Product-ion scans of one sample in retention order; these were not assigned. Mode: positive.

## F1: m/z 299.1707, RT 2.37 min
Dominant (over 70%)	299.1722
Minor (10 to 30%)	164.0830 / 281.1606
Trace (up to 10%)	87.0443 / 129.0644 / 130.0863 / 136.0817 / 139.0732 / 152.0674 / 153.1065 / 154.0985 / 171.1105 / 176.0533 / 180.0998 / 199.1163 / 213.1308

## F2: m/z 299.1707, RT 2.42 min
Dominant (over 70%)	299.1710
Minor (10 to 30%)	154.0954 / 171.1128
Trace (up to 10%)	71.0588 / 87.0451 / 110.0960 / 112.0743 / 136.0744 / 151.0861 / 164.0814 / 198.1101 / 250.0352 / 281.1623

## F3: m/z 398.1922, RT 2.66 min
Dominant (over 70%)	352.1874
Major (30 to 70%)	334.1767 / 398.1939
Minor (10 to 30%)	316.1633 / 335.1833 / 353.1892
Trace (up to 10%)	84.0805 / 101.0569 / 110.0704 / 130.0538 / 155.0791 / 156.0739 / 242.0760 / 299.1428 / 307.1670 / 317.1534 / 318.1791 / 319.1654 / 336.1944 / 337.1743 / 354.1921

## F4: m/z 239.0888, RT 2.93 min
Dominant (over 70%)	164.0697
Minor (10 to 30%)	135.0790 / 137.0938
Trace (up to 10%)	79.0535 / 91.0536 / 93.0729 / 105.0691 / 115.0490 / 122.0617 / 123.0791 / 129.0698 / 136.0758 / 159.1160 / 165.0761 / 180.1042

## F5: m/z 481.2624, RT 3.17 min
Dominant (over 70%)	481.2637
Minor (10 to 30%)	156.0763
Trace (up to 10%)	110.0698 / 123.0459 / 128.0703 / 135.0430 / 219.0089 / 237.0478 / 239.0924 / 247.0813 / 263.0794 / 277.0896 / 283.0918 / 418.2654 / 464.2770

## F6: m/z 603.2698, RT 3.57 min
Dominant (over 70%)	415.1643
Major (30 to 70%)	245.0697 / 263.0802
Minor (10 to 30%)	227.0592 / 416.1680
Trace (up to 10%)	228.0621 / 246.0725 / 264.0835 / 281.0914 / 417.1704 / 433.1747

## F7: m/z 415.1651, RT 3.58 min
Dominant (over 70%)	227.0592 / 245.0695 / 263.0800
Minor (10 to 30%)	209.0484 / 246.0736 / 264.0848
Trace (up to 10%)	153.0208 / 171.0317 / 189.0430 / 228.0633 / 247.0766 / 281.0914 / 413.2568 / 415.1640

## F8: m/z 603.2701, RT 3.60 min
Dominant (over 70%)	415.1645
Major (30 to 70%)	245.0683 / 263.0809
Minor (10 to 30%)	227.0593 / 416.1672 / 417.1732
Trace (up to 10%)	123.0424 / 124.0763 / 137.0651 / 147.0448 / 189.0575 / 229.0734 / 264.0851 / 301.1145 / 329.1496 / 331.1964 / 339.1306 / 345.0772 / 413.1785 / 419.1715 / 420.1979 / 601.3165

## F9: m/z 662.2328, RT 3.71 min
Dominant (over 70%)	295.0967
Minor (10 to 30%)	267.1020 / 296.1002 / 313.1070
Trace (up to 10%)	249.0912 / 253.0861 / 268.1056 / 285.1127 / 297.1029

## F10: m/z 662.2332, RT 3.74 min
Dominant (over 70%)	295.0970
Minor (10 to 30%)	267.1018 / 296.1005
Trace (up to 10%)	249.0902 / 253.0856 / 268.1035 / 277.0843 / 285.1133 / 297.1034 / 313.1068 / 314.1087

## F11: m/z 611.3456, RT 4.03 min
Dominant (over 70%)	468.2499
Major (30 to 70%)	344.1733 / 469.2549 / 593.3344
Minor (10 to 30%)	301.1552 / 343.1675 / 345.1770 / 594.3372
Trace (up to 10%)	180.1020 / 194.0814 / 289.1536 / 302.1523 / 329.1493 / 330.1588 / 367.2108 / 450.2397 / 467.2509 / 470.2553 / 486.2584 / 595.3382 / 611.3457

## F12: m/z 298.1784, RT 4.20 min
Dominant (over 70%)	126.0898 / 166.0857 / 285.1608
Major (30 to 70%)	83.0850 / 178.0865 / 211.1246 / 213.1362 / 225.1407 / 271.1446 / 272.1518
Minor (10 to 30%)	124.0762 / 132.0824 / 134.0990 / 152.0695 / 160.0762 / 167.0892 / 180.1015 / 212.1322 / 226.1436 / 269.1342 / 270.1362 / 286.1610

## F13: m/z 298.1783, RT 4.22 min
Dominant (over 70%)	126.0910 / 166.0883 / 285.1620
Major (30 to 70%)	83.0841 / 180.1025 / 211.1177 / 212.1325 / 213.1372 / 270.1389 / 271.1461 / 272.1556 / 286.1665
Minor (10 to 30%)	122.0949 / 124.0779 / 144.0814 / 151.1128 / 152.0675 / 160.0709 / 178.0846 / 192.0991 / 225.1425 / 227.1550

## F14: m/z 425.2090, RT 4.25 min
Dominant (over 70%)	177.0545
Major (30 to 70%)	118.0855 / 144.1011 / 145.0279 / 147.0445
Minor (10 to 30%)	178.0591
Trace (up to 10%)	119.0495 / 119.0859 / 126.0905 / 145.1013 / 146.0306 / 153.0909 / 173.1060 / 249.1577 / 279.1677 / 367.2111 / 389.1917 / 408.2809 / 410.2882 / 423.1991 / 423.2691 / 425.2105

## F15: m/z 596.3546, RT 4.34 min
Dominant (over 70%)	470.2664
Major (30 to 70%)	345.1833 / 471.2698
Minor (10 to 30%)	299.1742 / 300.1801 / 301.1857 / 596.3512
Trace (up to 10%)	83.0843 / 126.0908 / 137.0575 / 140.0712 / 166.0858 / 254.1032 / 309.1136 / 309.1773 / 343.1656 / 344.1759 / 346.1856 / 365.1960 / 367.2136 / 593.3361 / 594.3358

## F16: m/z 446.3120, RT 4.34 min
Dominant (over 70%)	160.0961
Major (30 to 70%)	142.0863
Minor (10 to 30%)	332.2101
Trace (up to 10%)	101.0531 / 107.0831 / 109.0627 / 110.0692 / 118.0834 / 133.0646 / 133.1003 / 136.0603 / 156.0732 / 161.1003 / 242.1719 / 260.1859 / 273.1234 / 277.0991 / 314.1919 / 333.2123 / 402.2810 / 428.2982 / 430.2687

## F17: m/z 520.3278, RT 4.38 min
Dominant (over 70%)	520.3295
Trace (up to 10%)	121.0677 / 121.1010 / 134.1040 / 139.1138 / 163.1118 / 221.1521 / 247.1069 / 369.1961 / 384.2545 / 402.2631 / 420.2805 / 517.2977 / 518.2800

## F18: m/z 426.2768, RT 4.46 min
Dominant (over 70%)	301.1924
Major (30 to 70%)	426.2764
Minor (10 to 30%)	302.1971
Trace (up to 10%)	100.0766 / 118.0869 / 122.0965 / 126.0911 / 144.1007 / 150.0916 / 177.0538 / 182.1174 / 188.1365 / 213.1377 / 227.1559 / 228.1637 / 271.1424 / 272.1504 / 300.1822 / 303.1728 / 312.2213 / 352.2474 / 356.2464

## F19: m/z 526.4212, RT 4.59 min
Dominant (over 70%)	526.4242
Minor (10 to 30%)	199.1810 / 331.0832 / 524.4060
Trace (up to 10%)	86.0974 / 105.0695 / 114.0914 / 119.0869 / 140.1436 / 147.1134 / 159.1143 / 216.2092 / 283.1181 / 293.2165 / 316.0573 / 332.0817 / 413.3413 / 467.3882 / 480.3289 / 523.3358 / 523.3826 / 524.3414

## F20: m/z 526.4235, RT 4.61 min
Dominant (over 70%)	526.4235
Minor (10 to 30%)	199.1803 / 331.0832 / 524.4094
Trace (up to 10%)	114.0903 / 115.0752 / 123.0393 / 147.1178 / 195.1013 / 200.1817 / 209.0829 / 216.2050 / 239.1248 / 315.0442 / 332.0870 / 339.1346 / 413.3437 / 467.3861 / 468.3922 / 508.4088 / 523.3372 / 524.3651

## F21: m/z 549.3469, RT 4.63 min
Dominant (over 70%)	300.1841
Major (30 to 70%)	299.1762
Minor (10 to 30%)	301.1881 / 424.2609 / 425.2664 / 549.3456
Trace (up to 10%)	227.1529 / 302.1889 / 426.2704

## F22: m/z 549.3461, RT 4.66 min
Dominant (over 70%)	300.1850
Major (30 to 70%)	299.1762 / 301.1900 / 549.3446
Minor (10 to 30%)	424.2612 / 425.2675 / 426.2781
Trace (up to 10%)	84.0825 / 123.0449 / 147.0771 / 181.0836 / 237.1559 / 243.1114 / 253.1437 / 301.0774 / 321.1692 / 322.1324 / 427.2868 / 501.3350 / 546.2591 / 547.2927 / 547.3358

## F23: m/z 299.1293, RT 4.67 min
Dominant (over 70%)	212.0831
Major (30 to 70%)	107.0475 / 211.0752
Minor (10 to 30%)	133.0630 / 147.0784 / 183.0808 / 195.0794 / 197.0582 / 225.0908
Trace (up to 10%)	109.0642 / 121.0640 / 131.0474 / 131.0860 / 165.0675 / 167.0885 / 185.0947 / 194.0701 / 199.0763 / 207.0775 / 207.1016 / 213.0869 / 253.1277

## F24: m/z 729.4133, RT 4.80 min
Dominant (over 70%)	499.2599
Major (30 to 70%)	305.1285
Minor (10 to 30%)	269.1050 / 287.1178 / 500.2616
Trace (up to 10%)	270.1116 / 288.1193 / 306.1322 / 323.1393 / 501.2654 / 503.2518 / 517.2695

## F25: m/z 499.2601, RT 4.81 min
Dominant (over 70%)	305.1284
Major (30 to 70%)	269.1083 / 287.1175
Minor (10 to 30%)	306.1314 / 323.1403 / 499.2594
Trace (up to 10%)	231.0907 / 237.1109 / 239.0965 / 251.0943 / 267.1206 / 270.1086 / 288.1214 / 328.1412 / 386.2681 / 404.2820

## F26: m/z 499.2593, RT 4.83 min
Dominant (over 70%)	287.1179 / 305.1291
Major (30 to 70%)	269.1059 / 386.2715 / 404.2784
Minor (10 to 30%)	99.9889 / 109.0665 / 135.1148 / 137.0593 / 147.0450 / 161.0932 / 165.0534 / 181.0836 / 182.0873 / 211.0785 / 237.1033 / 273.1027 / 295.1509 / 306.1353 / 307.1393 / 309.1690 / 323.1399

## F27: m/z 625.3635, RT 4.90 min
Dominant (over 70%)	622.0319
Minor (10 to 30%)	540.0093 / 623.0345
Trace (up to 10%)	156.1739 / 295.1099 / 331.9548 / 393.9724 / 413.9778 / 455.9907 / 475.9951 / 477.9912 / 558.0182

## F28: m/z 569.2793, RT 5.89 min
Dominant (over 70%)	569.2812
Trace (up to 10%)	123.0412 / 161.0966 / 197.0794 / 206.1034 / 209.0814 / 237.1149 / 239.0920 / 251.1279 / 311.1453 / 437.1993 / 523.2328 / 525.2255 / 567.2739 / 567.3245 / 567.3684

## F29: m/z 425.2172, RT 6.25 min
Dominant (over 70%)	252.2705
Minor (10 to 30%)	253.2742 / 270.2805
Trace (up to 10%)	123.0440 / 133.0987 / 155.0082 / 179.0726 / 223.0898 / 237.1161 / 243.1014 / 254.2834 / 271.2840 / 350.2511 / 406.2777 / 407.2717

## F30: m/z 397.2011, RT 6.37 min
Dominant (over 70%)	397.2038
Trace (up to 10%)	140.9595 / 147.1151 / 195.1006 / 209.0759 / 227.1142 / 237.1097 / 267.1212 / 287.2184

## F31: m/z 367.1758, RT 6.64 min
Dominant (over 70%)	365.2729
Minor (10 to 30%)	347.2586
Trace (up to 10%)	95.0880 / 137.0561 / 165.0910 / 175.0289 / 181.0829 / 223.0930 / 237.1110 / 307.1846 / 308.1538 / 309.1698 / 335.1508 / 348.2637 / 367.1750

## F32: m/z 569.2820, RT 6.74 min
Dominant (over 70%)	569.2817
Trace (up to 10%)	105.0700 / 123.0397 / 137.0543 / 193.0857 / 323.1453 / 497.3010 / 523.2416 / 523.2816 / 541.2836 / 567.2724 / 567.3087 / 567.3673

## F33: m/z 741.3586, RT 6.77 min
Dominant (over 70%)	741.3514
Trace (up to 10%)	133.0855 / 137.0575 / 181.0841 / 237.1155 / 253.1052 / 255.1233 / 311.1461 / 421.2336

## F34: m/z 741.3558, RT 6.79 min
Dominant (over 70%)	741.3578
Trace (up to 10%)	268.1280 / 291.2340 / 341.1611

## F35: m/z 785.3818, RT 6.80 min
Dominant (over 70%)	785.3800
Trace (up to 10%)	123.0436 / 177.0885 / 181.0832 / 191.1082 / 193.0916 / 223.0948 / 247.2059 / 253.1057 / 371.1707 / 783.4183 / 783.5068

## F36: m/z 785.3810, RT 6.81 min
Dominant (over 70%)	785.3818
Trace (up to 10%)	123.0414 / 137.0590 / 165.0906 / 179.0715 / 193.0887 / 237.1123 / 385.1799

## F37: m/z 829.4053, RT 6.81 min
Dominant (over 70%)	829.4053
Trace (up to 10%)	133.0886 / 209.1144 / 237.1091

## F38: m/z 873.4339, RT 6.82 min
Dominant (over 70%)	873.4349
Trace (up to 10%)	149.0953

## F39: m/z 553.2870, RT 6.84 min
Dominant (over 70%)	553.2862
Minor (10 to 30%)	523.2777 / 551.2647 / 551.3263
Trace (up to 10%)	133.0879 / 181.0838 / 422.2441 / 435.2203 / 449.2431 / 450.2419 / 453.2680 / 465.2271 / 480.2586 / 495.2799 / 507.2404 / 521.2635 / 522.2654 / 524.2758 / 525.2867 / 526.2957 / 535.2800 / 551.6600

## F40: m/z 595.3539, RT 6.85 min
Dominant (over 70%)	595.3556
Minor (10 to 30%)	89.0609 / 133.0869 / 144.0760 / 593.3451
Trace (up to 10%)	124.0828 / 166.0943 / 181.0843 / 251.0846 / 291.2318 / 452.2352 / 495.2496 / 551.3202 / 589.3302 / 593.6700

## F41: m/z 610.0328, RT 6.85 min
Dominant (over 70%)	610.0289
Minor (10 to 30%)	573.3419 / 581.0073
Trace (up to 10%)	135.0807 / 135.1174 / 144.0792 / 164.9266 / 165.0955 / 168.1049 / 177.1113 / 218.1047 / 311.1491 / 495.2705 / 573.8642 / 608.0269 / 608.3583

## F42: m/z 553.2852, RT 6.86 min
Dominant (over 70%)	553.2859
Minor (10 to 30%)	523.2763 / 551.2685 / 551.3268 / 551.6623
Trace (up to 10%)	89.0582 / 449.2390 / 451.2197 / 453.2348 / 453.2679 / 465.2344 / 479.2540 / 495.2748 / 507.3038 / 507.8099 / 522.2609 / 524.2754 / 525.2520 / 525.2900 / 526.2925 / 535.2692 / 551.1707

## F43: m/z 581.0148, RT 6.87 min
Dominant (over 70%)	581.0133
Minor (10 to 30%)	89.0620 / 133.0875 / 137.0570
Trace (up to 10%)	121.0643 / 123.0401 / 166.0898 / 177.1128 / 209.0778 / 277.0931 / 293.1808 / 311.1508 / 407.2084 / 451.2389 / 452.2416 / 495.2623 / 529.3190 / 529.8320 / 530.3243 / 551.3173 / 579.0155 / 579.3394

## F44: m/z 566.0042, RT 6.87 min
Dominant (over 70%)	566.0000
Trace (up to 10%)	91.0542 / 102.0689 / 131.0856 / 133.0883 / 137.0583 / 147.0820 / 166.0922 / 177.1142 / 221.1178 / 221.1442 / 237.1106 / 247.2104 / 291.2329 / 363.1796 / 407.2139 / 419.2349 / 495.2679 / 523.2591 / 539.2787 / 564.0037 / 564.3344

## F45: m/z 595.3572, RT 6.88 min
Dominant (over 70%)	595.3568
Trace (up to 10%)	89.0580 / 133.0836 / 137.0958 / 197.0788 / 237.1117 / 281.1420 / 291.1908 / 388.2058 / 419.2509 / 451.2354 / 495.2621 / 539.2702 / 551.3391 / 593.3483 / 593.4244 / 593.6794

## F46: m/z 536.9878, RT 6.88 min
Dominant (over 70%)	536.9854
Minor (10 to 30%)	89.0589 / 121.0642 / 133.0881 / 177.1176 / 188.1068 / 237.1105 / 247.2072 / 407.2082 / 451.2392 / 534.6604 / 534.9791 / 535.3133
Trace (up to 10%)	102.0658 / 170.0942 / 175.0331 / 197.0818 / 251.0802 / 306.1417 / 315.1811 / 508.2103 / 509.2231

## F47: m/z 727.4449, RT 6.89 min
Dominant (over 70%)	727.4413
Trace (up to 10%)	73.0308 / 80.0547 / 87.0442 / 89.0597 / 121.0656 / 123.0419 / 133.0865 / 144.0773 / 147.0803 / 166.0925 / 177.1140 / 247.2063 / 291.2351 / 351.1837 / 407.2068 / 683.4075 / 683.9222 / 684.3892 / 724.4294 / 724.5111 / 724.9672

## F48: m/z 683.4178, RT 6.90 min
Dominant (over 70%)	683.4155
Trace (up to 10%)	85.1019 / 89.0598 / 121.0633 / 133.0864 / 144.0784 / 155.0975 / 165.0902 / 166.0922 / 175.0988 / 177.1121 / 221.1399 / 247.2095 / 291.2361 / 309.1317 / 407.2047 / 451.2355 / 495.2597 / 639.3906 / 640.3687 / 680.9003 / 681.4297

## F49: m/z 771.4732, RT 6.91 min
Dominant (over 70%)	771.4706
Trace (up to 10%)	89.0597 / 133.0858 / 144.0772 / 165.0898 / 166.0897 / 177.1102 / 210.1193 / 221.1377 / 247.2134 / 291.2344 / 367.1795 / 407.2029 / 451.2423 / 683.4058 / 705.4185 / 705.9400 / 727.4406 / 727.9397 / 728.4429 / 768.4583 / 768.9798

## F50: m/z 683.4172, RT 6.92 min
Dominant (over 70%)	683.4152
Trace (up to 10%)	87.0447 / 89.0595 / 102.0676 / 117.0937 / 121.0644 / 124.0807 / 133.0854 / 144.0791 / 147.0815 / 166.0913 / 177.1128 / 247.2086 / 291.2355 / 311.1477 / 363.1843 / 451.2359 / 639.3910 / 640.3775 / 640.8699 / 680.4039 / 681.4134

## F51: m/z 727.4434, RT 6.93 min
Dominant (over 70%)	727.4427
Trace (up to 10%)	89.0601 / 121.0644 / 123.0358 / 133.0858 / 155.1000 / 166.0913 / 177.1140 / 221.1402 / 247.2083 / 291.2273 / 296.1253 / 385.1843 / 451.2321 / 495.2676 / 539.2818 / 724.9380

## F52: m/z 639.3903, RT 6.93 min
Dominant (over 70%)	639.3885
Trace (up to 10%)	71.0849 / 89.0599 / 121.0664 / 124.0829 / 133.0855 / 165.0913 / 177.1137 / 197.0829 / 247.2088 / 287.1430 / 291.2320 / 292.2290 / 335.1880 / 367.2188 / 407.2013 / 451.2316 / 596.3414 / 596.8311 / 636.8802 / 637.3721 / 637.4559

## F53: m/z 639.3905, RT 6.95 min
Dominant (over 70%)	639.3875
Trace (up to 10%)	89.0606 / 93.0702 / 119.0858 / 121.0634 / 123.0420 / 133.0867 / 135.1174 / 144.0781 / 147.1171 / 157.0170 / 177.1268 / 247.2056 / 291.2368 / 341.2113 / 363.1756 / 419.2231 / 507.2917 / 576.3100 / 636.3737 / 636.8804 / 637.3815

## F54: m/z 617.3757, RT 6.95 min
Dominant (over 70%)	617.3741
Minor (10 to 30%)	540.0123
Trace (up to 10%)	89.0599 / 133.0867 / 144.0768 / 177.1106 / 247.2035 / 287.9503 / 289.9466 / 290.9313 / 291.2337 / 351.9647 / 393.9740 / 413.9841 / 415.9771 / 455.9899 / 457.9806 / 475.9991 / 477.9932 / 558.0239 / 614.3596 / 614.8712

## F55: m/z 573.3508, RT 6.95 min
Dominant (over 70%)	573.3469
Trace (up to 10%)	89.0582 / 109.0641 / 121.0651 / 123.0809 / 133.0866 / 137.0603 / 144.0790 / 146.0943 / 147.0770 / 181.0839 / 195.1009 / 247.2098 / 255.1205 / 309.1729 / 451.2308 / 453.1764 / 479.3017 / 530.2919 / 531.2836 / 571.3362

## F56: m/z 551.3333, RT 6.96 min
Dominant (over 70%)	551.3341
Trace (up to 10%)	102.0680 / 121.0647 / 133.0870 / 134.0918 / 166.0889 / 197.0850 / 209.1104 / 243.1242 / 247.2083 / 251.0913 / 271.1573 / 287.1449 / 295.1554 / 407.1927 / 417.2759 / 435.2149 / 495.2572 / 522.3079 / 523.2811 / 548.3278 / 549.3246

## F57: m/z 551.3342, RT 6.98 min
Dominant (over 70%)	551.3334
Trace (up to 10%)	85.1008 / 109.0985 / 121.0628 / 123.0439 / 133.0858 / 163.1110 / 177.1127 / 179.0690 / 181.0892 / 193.0828 / 209.1191 / 247.2095 / 345.2449 / 495.2712 / 509.2608 / 523.2756 / 524.2798 / 548.3216 / 548.8265 / 549.2766 / 549.6498

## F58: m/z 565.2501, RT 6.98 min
Dominant (over 70%)	565.2500
Trace (up to 10%)	123.0456 / 133.0863 / 165.0881 / 223.0921 / 335.2026 / 363.1713 / 405.2304 / 451.2351 / 492.2154 / 493.2621 / 495.2896 / 505.2394 / 506.2311 / 507.2331 / 508.2556 / 521.2594 / 522.2388 / 529.3225 / 537.2575 / 538.2625 / 562.3688

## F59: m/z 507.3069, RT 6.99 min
Dominant (over 70%)	507.3119
Minor (10 to 30%)	137.0581 / 504.8057
Trace (up to 10%)	89.0592 / 121.0622 / 159.0798 / 181.0482 / 193.0862 / 221.1434 / 241.1978 / 339.2222 / 418.3508 / 505.2821 / 505.3233

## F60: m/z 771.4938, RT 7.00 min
Dominant (over 70%)	771.4922
Trace (up to 10%)	181.0883 / 399.2104 / 473.2931 / 727.4312 / 769.4635

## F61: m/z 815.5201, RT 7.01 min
Dominant (over 70%)	815.5204
Trace (up to 10%)	197.0811 / 237.1094 / 267.1205 / 341.2011 / 813.5292

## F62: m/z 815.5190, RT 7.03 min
Dominant (over 70%)	815.5204
Trace (up to 10%)	133.0899 / 135.1185 / 197.0768 / 223.0893

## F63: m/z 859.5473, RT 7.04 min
Dominant (over 70%)	859.5467
Trace (up to 10%)	123.0394

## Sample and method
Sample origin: Ceratotherium simum simum
Instrument: maXis
Preparation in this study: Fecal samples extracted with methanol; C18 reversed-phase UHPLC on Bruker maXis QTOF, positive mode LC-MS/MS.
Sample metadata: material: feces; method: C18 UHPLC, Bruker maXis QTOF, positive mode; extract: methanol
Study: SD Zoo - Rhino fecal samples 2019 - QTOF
